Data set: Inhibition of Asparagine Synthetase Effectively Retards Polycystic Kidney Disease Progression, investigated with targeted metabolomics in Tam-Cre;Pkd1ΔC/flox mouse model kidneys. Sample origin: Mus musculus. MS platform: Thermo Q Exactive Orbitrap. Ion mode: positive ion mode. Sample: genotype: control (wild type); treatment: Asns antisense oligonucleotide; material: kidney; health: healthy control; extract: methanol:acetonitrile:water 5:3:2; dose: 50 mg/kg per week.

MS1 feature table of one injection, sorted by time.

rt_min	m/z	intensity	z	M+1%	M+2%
1.98	216.196	4.1e5	-	-	-
1.98	85.076	3.1e5	-	-	-
1.98	240.232	2.9e5	-	-	-
1.98	420.764	2.2e5	-	-	-
1.98	316.285	2.0e5	-	-	-
1.98	124.087	1.5e5	-	-	-
1.98	318.300	1.4e5	-	-	-
1.98	114.017	1.3e5	-	-	-
1.98	508.340	1.1e5	-	-	-
1.98	273.185	7.8e4	-	-	-
1.98	101.012	6.5e4	-	-	-
1.98	363.217	5.4e5	1	23	-
1.98	482.324	5.3e5	1	24	-
1.98	285.290	3.6e5	-	-	-
1.98	200.165	2.9e5	-	-	-
1.98	326.178	1.4e5	-	-	-
1.98	197.154	8.6e4	-	-	-
1.98	183.988	7.4e4	-	-	-
1.98	261.162	6.6e4	-	-	-
1.98	580.361	6.6e4	-	-	-
1.98	184.002	6.0e4	-	-	-
1.98	186.222	1.0e6	1	13	-
1.98	526.293	3.3e5	1	36	-
1.98	412.306	2.6e5	-	-	-
1.98	367.269	1.7e5	-	-	-
1.98	415.232	1.5e5	-	-	-
1.98	209.013	1.1e5	-	-	-
1.98	327.181	5.8e4	-	-	-
1.98	328.142	5.7e4	-	-	-
1.99	272.258	5.1e5	1	16	-
1.99	266.173	5.0e5	-	-	-
1.99	171.149	3.7e5	-	-	-
1.99	410.290	2.4e5	-	-	-
1.99	415.763	1.8e5	-	-	-
1.99	207.124	1.8e5	-	-	-
1.99	389.251	1.5e5	-	-	-
1.99	384.295	1.4e5	-	-	-
1.99	198.185	1.2e5	-	-	-
1.99	436.766	1.1e5	2	58	-
1.99	676.419	1.1e5	-	-	-
1.99	638.403	7.5e4	-	-	-
1.99	184.073	6.5e4	-	-	-
1.99	241.180	5.7e4	-	-	-
1.99	296.146	1.2e6	2	28	-
1.99	427.267	7.7e5	1	25	-
1.99	405.285	5.6e5	1	22	-
1.99	566.290	2.5e5	1	37	-
1.99	328.231	2.0e5	-	-	-
1.99	135.081	1.9e5	-	-	-
1.99	152.017	1.8e5	-	-	-
1.99	246.170	1.4e5	-	-	-
1.99	534.295	6.8e4	-	-	-
1.99	423.261	5.7e4	-	-	-
1.99	250.619	5.7e4	-	-	-
2.00	518.322	1.2e6	1	21	-
2.00	388.306	1.1e6	1	25	-
2.00	368.279	8.2e5	1	25	-
2.00	387.274	8.2e5	1	17	-
2.00	407.756	3.5e5	-	-	-
2.00	297.146	3.4e5	2	31	-
2.00	424.260	3.1e5	-	-	-
2.00	422.311	2.9e5	-	-	-
2.00	316.660	2.7e5	2	31	-
2.00	317.659	1.5e5	-	-	-
2.00	568.339	1.5e5	-	-	-
2.00	369.263	1.1e5	-	-	-
2.00	202.144	1.1e5	-	-	-
2.00	275.633	9.5e4	-	-	-
2.00	340.194	8.5e4	-	-	-
2.00	295.149	6.4e4	-	-	-
2.00	813.548	6.1e4	-	-	-
2.00	256.154	5.5e4	-	-	-
2.00	151.112	3.5e5	-	-	-
2.00	300.641	1.4e5	-	-	-
2.00	369.352	9.9e4	-	-	-
2.00	141.091	9.9e4	-	-	-
2.00	178.036	9.4e4	-	-	-
2.00	416.264	7.3e4	-	-	-
2.00	354.932	7.2e4	-	-	-
2.00	241.143	5.8e4	-	-	-
2.01	440.314	5.4e5	1	20	-
2.01	508.376	4.6e5	1	29	-
2.01	200.237	4.2e5	-	-	-
2.01	346.310	3.6e5	1	24	-
2.01	304.230	1.8e5	-	-	-
2.01	419.756	1.5e5	-	-	-
2.01	762.507	1.4e5	1	49	-
2.01	516.299	1.2e5	-	-	-
2.01	199.131	1.1e5	-	-	-
2.01	256.263	9.2e4	-	-	-
2.01	224.988	7.4e4	-	-	-
2.01	504.273	6.5e4	-	-	-
2.01	352.291	6.3e4	-	-	-
2.01	679.474	6.0e4	-	-	-
2.01	253.216	5.3e4	-	-	-
2.01	387.358	2.0e5	-	-	-
2.01	180.102	1.0e5	-	-	-
2.01	227.201	9.6e4	-	-	-
2.01	293.196	9.4e4	-	-	-
2.01	504.345	9.3e4	-	-	-
2.01	315.178	9.1e4	-	-	-
2.01	181.122	6.4e4	-	-	-
2.02	280.263	1.1e6	1	20	-
2.02	443.233	3.6e5	1	35	-
2.02	130.522	2.4e5	-	-	-
2.02	480.345	1.2e5	-	-	-
2.02	401.228	9.5e4	-	-	-
2.02	130.533	4.2e5	-	-	-
2.02	459.488	3.9e5	-	-	-
2.02	407.250	2.2e5	-	-	-
2.02	348.326	1.7e5	-	-	-
2.02	438.321	1.7e5	-	-	-
2.02	572.371	1.6e5	-	-	-
2.02	812.544	1.3e5	-	-	-
2.02	325.169	1.2e5	-	-	-
2.02	110.023	8.6e4	-	-	-
2.02	566.382	7.3e4	-	-	-
2.02	258.170	6.8e4	-	-	-
2.02	664.455	6.1e4	-	-	-
2.02	237.149	5.8e4	-	-	-
2.02	215.164	5.5e4	-	-	-
2.02	244.137	9.4e5	1	14	-
2.02	423.289	5.7e5	1	23	-
2.02	345.206	4.4e5	-	-	-
2.02	84.510	2.5e5	-	-	-
2.02	540.366	1.2e5	-	-	-
2.02	852.552	6.4e4	-	-	-
2.02	160.097	6.1e4	-	-	-
2.03	414.321	8.3e5	1	27	-
2.03	214.253	4.1e5	1	17	-
2.03	432.763	2.4e5	-	-	-
2.03	376.175	2.1e5	-	-	-
2.03	359.149	1.8e5	-	-	-
2.03	343.787	1.3e5	-	-	-
2.03	420.258	1.1e5	-	-	-
2.03	153.127	8.2e4	-	-	-
2.03	377.228	8.2e4	-	-	-
2.03	405.739	6.7e4	-	-	-
2.03	411.759	6.4e4	-	-	-
2.03	452.313	5.9e4	-	-	-
2.03	790.574	5.9e4	-	-	-
2.03	223.988	5.2e5	-	-	-
2.03	394.295	5.0e5	1	27	-
2.03	214.180	4.1e5	-	-	-
2.03	782.569	4.0e5	1	63	-
2.03	276.269	4.0e5	1	18	-
2.03	186.131	3.6e5	-	-	-
2.03	365.277	3.4e5	-	-	-
2.03	258.206	2.7e5	-	-	-
2.03	272.295	2.6e5	-	-	-
2.03	705.592	2.2e5	-	-	-
2.03	330.246	1.9e5	-	-	-
2.03	213.110	9.9e4	-	-	-
2.03	466.225	9.5e4	-	-	-
2.03	621.304	9.3e4	-	-	-
2.03	243.159	9.1e4	-	-	-
2.03	240.196	8.5e4	-	-	-
2.03	122.071	5.7e4	-	-	-
2.03	255.159	5.6e4	-	-	-
2.04	830.570	1.4e6	1	54	20
2.04	703.575	8.2e5	1	44	-
2.04	240.232	6.6e5	-	-	-
2.04	423.758	6.2e5	-	-	-
2.04	836.616	4.1e5	-	-	-
2.04	795.608	3.6e5	-	-	-
2.04	731.607	3.3e5	-	-	-
2.04	213.142	2.1e5	-	-	-
2.04	806.567	2.0e5	1	47	-
2.04	227.164	2.0e5	-	-	-
2.04	442.337	1.7e5	-	-	-
2.04	546.283	1.6e5	1	45	-
2.04	112.520	1.4e5	-	-	-
2.04	503.296	1.4e5	-	-	-
2.04	678.471	1.4e5	-	-	-
2.04	412.306	1.4e5	-	-	-
2.04	706.538	1.3e5	-	-	-
2.04	720.554	1.3e5	-	-	-
2.04	99.081	1.1e5	-	-	-
2.04	421.265	1.1e5	-	-	-
2.04	397.324	8.4e4	-	-	-
2.04	526.314	8.4e4	-	-	-
2.04	566.345	7.9e4	-	-	-
2.04	361.274	7.8e4	-	-	-
2.04	182.962	6.6e4	-	-	-
2.04	311.222	6.3e4	-	-	-
2.04	258.152	5.6e4	-	-	-
2.04	785.589	1.4e6	-	-	-
2.04	732.554	7.3e5	1	43	-
2.04	88.066	4.6e5	-	-	-
2.04	406.748	4.0e5	-	-	-
2.04	84.286	3.6e5	-	-	-
2.04	81.619	3.4e5	-	-	-
2.04	415.261	3.3e5	-	-	-
2.04	84.510	3.0e5	-	-	-
2.04	443.233	2.7e5	-	-	-
2.04	774.544	2.3e5	-	-	-
2.04	88.178	2.2e5	-	-	-
2.04	438.298	2.2e5	-	-	-
2.04	317.196	2.2e5	-	-	-
2.04	815.701	1.7e5	1	50	-
2.04	90.067	1.7e5	-	-	-
2.04	87.401	1.7e5	-	-	-
2.04	84.398	1.6e5	-	-	-
2.04	737.579	1.5e5	-	-	-
2.04	781.556	1.4e5	-	-	-
2.04	433.265	1.4e5	-	-	-
2.04	81.731	1.3e5	-	-	-
2.04	209.154	1.3e5	-	-	-
2.04	234.114	1.3e5	-	-	-
2.04	84.621	1.2e5	-	-	-
2.04	339.178	1.2e5	-	-	-
2.04	742.575	1.2e5	-	-	-
2.04	746.606	1.2e5	-	-	-
2.04	87.177	1.0e5	-	-	-
2.04	195.138	8.6e4	-	-	-
2.04	754.537	8.5e4	-	-	-
2.04	352.291	8.3e4	-	-	-
2.04	606.413	7.3e4	-	-	-
2.04	719.578	6.7e4	-	-	-
2.04	603.293	6.4e4	-	-	-
2.04	778.539	6.1e4	-	-	-
2.04	294.227	6.1e4	-	-	-
2.04	87.288	5.4e4	-	-	-
2.05	295.227	1.6e6	1	21	-
2.05	318.300	2.8e5	1	22	88
2.05	213.600	2.2e5	-	-	-
2.05	228.269	2.0e5	-	-	-
2.05	442.748	1.4e5	-	-	-
2.05	812.672	1.3e5	-	-	-
2.05	294.155	1.3e5	-	-	-
2.05	358.295	1.3e5	-	-	-
2.05	816.591	1.3e5	-	-	-
2.05	706.594	1.1e5	-	-	-
2.05	757.622	1.0e5	-	-	-
2.05	420.311	1.0e5	-	-	-
2.05	289.158	6.9e4	-	-	-
2.05	692.559	5.3e4	-	-	-
2.05	299.110	1.1e6	1	13	-
2.05	440.337	9.1e5	1	23	-
2.05	277.128	8.0e5	1	12	-
2.05	353.230	7.0e5	1	27	-
2.05	313.237	6.2e5	1	18	-
2.05	288.641	3.5e5	1	16	-
2.05	544.338	3.4e5	1	30	-
2.05	99.014	2.7e5	-	-	-
2.05	203.091	2.0e5	-	-	-
2.05	157.050	1.6e5	-	-	-
2.05	466.329	1.5e5	-	-	-
2.05	125.096	7.7e4	-	-	-
2.05	714.507	7.3e4	-	-	-
2.05	815.635	6.5e4	-	-	-
2.05	772.585	6.4e4	-	-	-
2.05	840.588	6.2e4	-	-	-
2.06	302.305	1.2e6	1	14	-
2.06	405.285	5.7e5	1	21	-
2.06	427.267	3.9e5	-	-	-
2.06	347.222	3.7e5	1	20	-
2.06	387.274	2.5e5	-	-	-
2.06	356.262	1.7e5	-	-	-
2.06	322.186	1.3e5	-	-	-
2.06	856.584	7.2e4	-	-	-
2.06	92.286	6.5e4	-	-	-
2.06	437.268	6.2e4	-	-	-
2.06	718.466	6.0e4	-	-	-
2.06	228.159	5.9e4	-	-	-
2.06	90.957	5.8e4	-	-	-
2.06	736.576	7.3e5	-	-	-
2.06	650.439	5.0e5	-	-	-
2.06	814.573	3.8e5	-	-	-
2.06	258.279	3.2e5	-	-	-
2.06	464.337	1.7e5	-	-	-
2.06	268.264	9.4e4	-	-	-
2.06	225.196	7.2e4	-	-	-
2.06	288.253	6.4e4	-	-	-
2.07	199.169	1.4e5	-	-	-
2.07	186.091	1.1e5	-	-	-
2.07	746.570	9.4e4	-	-	-
2.07	181.159	8.7e4	-	-	-
2.07	429.740	5.7e4	-	-	-
2.07	113.071	8.7e5	-	-	-
2.07	502.293	3.8e5	-	-	-
2.07	490.354	1.5e5	-	-	-
2.07	298.144	1.1e5	-	-	-
2.07	271.190	8.7e4	-	-	-
2.07	672.424	7.9e4	-	-	-
2.07	839.635	6.3e4	-	-	-
2.07	297.146	3.5e5	2	42	-
2.07	214.253	3.4e5	-	-	-
2.07	211.133	2.4e5	-	-	-
2.07	290.284	1.9e5	-	-	-
2.07	149.023	1.6e5	-	-	-
2.07	357.301	1.2e5	-	-	-
2.07	318.658	1.1e5	-	-	-
2.07	223.096	1.0e5	-	-	-
2.07	596.265	1.0e5	-	-	-
2.07	316.285	7.8e4	-	-	-
2.07	82.048	7.6e4	-	-	-
2.07	671.425	7.5e4	-	-	-
2.07	341.262	6.9e4	-	-	-
2.07	654.916	6.4e4	-	-	-
2.08	523.300	1.4e6	2	43	-
2.08	316.660	9.5e5	2	39	-
2.08	124.086	4.8e5	-	-	-
2.08	317.660	3.7e5	2	30	-
2.08	306.152	3.7e5	2	31	-
2.08	745.594	2.7e5	-	-	-
2.08	534.295	2.7e5	-	-	-
2.08	770.966	2.6e5	2	69	-
2.08	547.357	2.4e5	-	-	-
2.08	295.149	2.3e5	-	-	-
2.08	136.022	2.2e5	-	-	-
2.08	124.336	1.5e5	-	-	-
2.08	313.321	1.1e5	-	-	-
2.08	814.688	1.1e5	-	-	-
2.08	315.662	9.5e4	-	-	-
2.08	797.589	9.4e4	-	-	-
2.08	131.093	9.3e4	-	-	-
2.08	128.107	7.4e4	-	-	-
2.08	338.177	6.1e4	-	-	-
2.08	187.126	5.5e4	-	-	-
2.08	282.279	1.4e6	1	19	-
2.08	446.327	8.8e5	1	31	-
2.08	537.315	4.3e5	2	50	-
2.08	275.633	2.7e5	-	-	-
2.08	651.443	2.1e5	-	-	-
2.08	155.107	1.3e5	-	-	-
2.08	307.150	1.2e5	-	-	-
2.08	124.084	1.0e5	-	-	-
2.08	771.610	9.1e4	-	-	-
2.08	161.154	8.6e4	-	-	-
2.08	163.075	8.4e4	-	-	-
2.08	399.348	6.6e4	-	-	-
2.08	143.034	5.9e4	-	-	-
2.09	69.070	9.3e5	-	-	-
2.09	676.419	4.3e5	1	47	-
2.09	270.316	3.6e5	-	-	-
2.09	478.329	3.4e5	1	47	-
2.09	143.143	3.0e5	-	-	-
2.09	180.138	2.5e5	-	-	-
2.09	330.675	2.4e5	2	37	-
2.09	272.222	1.8e5	-	-	-
2.09	105.091	1.4e5	-	-	-
2.09	784.982	1.4e5	-	-	-
2.09	809.654	1.1e5	-	-	-
2.09	500.379	9.8e4	-	-	-
2.09	655.420	8.9e4	-	-	-
2.09	671.927	8.3e4	-	-	-
2.09	642.414	7.5e4	-	-	-
2.09	127.039	6.2e4	-	-	-
2.09	342.373	5.9e4	-	-	-
2.09	546.353	9.3e5	-	-	-
2.09	540.366	4.4e5	1	34	-
2.09	101.035	4.2e5	-	-	-
2.09	250.178	3.0e5	-	-	-
2.09	211.169	1.7e5	-	-	-
2.09	193.159	1.4e5	-	-	-
2.09	175.148	1.0e5	-	-	-
2.09	95.061	8.7e4	-	-	-
2.09	340.357	8.4e4	-	-	-
2.09	654.415	7.7e4	-	-	-
2.09	155.143	7.6e4	-	-	-
2.09	743.542	6.7e4	-	-	-
2.09	748.585	6.1e4	-	-	-
2.09	169.086	5.3e4	-	-	-
2.10	113.071	1.4e6	-	-	-
2.10	100.040	1.2e5	-	-	-
2.10	506.360	1.1e5	-	-	-
2.10	84.064	9.6e4	-	-	-
2.10	729.591	8.4e4	-	-	-
2.10	374.326	7.8e4	-	-	-
2.10	538.817	7.5e4	-	-	-
2.10	213.146	1.3e6	1	10	-
2.10	74.096	8.4e5	-	-	-
2.10	310.162	6.1e5	2	28	-
2.10	191.164	5.6e5	-	-	-
2.10	343.286	2.6e5	-	-	-
2.10	284.295	1.8e5	-	-	-
2.10	572.371	1.1e5	-	-	-
2.10	115.112	1.1e5	-	-	-
2.10	173.154	9.2e4	-	-	-
2.10	184.073	9.0e4	-	-	-
2.10	331.676	6.9e4	-	-	-
2.10	260.222	6.5e4	-	-	-
2.10	139.112	5.8e4	-	-	-
2.10	719.578	5.4e4	-	-	-
2.11	404.207	7.4e5	1	33	-
2.11	272.258	7.0e5	1	14	-
2.11	223.064	6.7e5	-	-	-
2.11	101.071	6.5e5	-	-	-
2.11	409.162	3.5e5	-	-	-
2.11	240.269	3.0e5	-	-	-
2.11	255.159	2.9e5	-	-	-
2.11	302.284	2.5e5	-	-	-
2.11	466.223	2.1e5	-	-	-
2.11	430.222	1.9e5	-	-	-
2.11	432.238	1.4e5	-	-	-
2.11	882.514	1.3e5	-	-	-
2.11	289.139	1.2e5	-	-	-
2.11	338.261	1.1e5	-	-	-
2.11	574.278	9.4e4	-	-	-
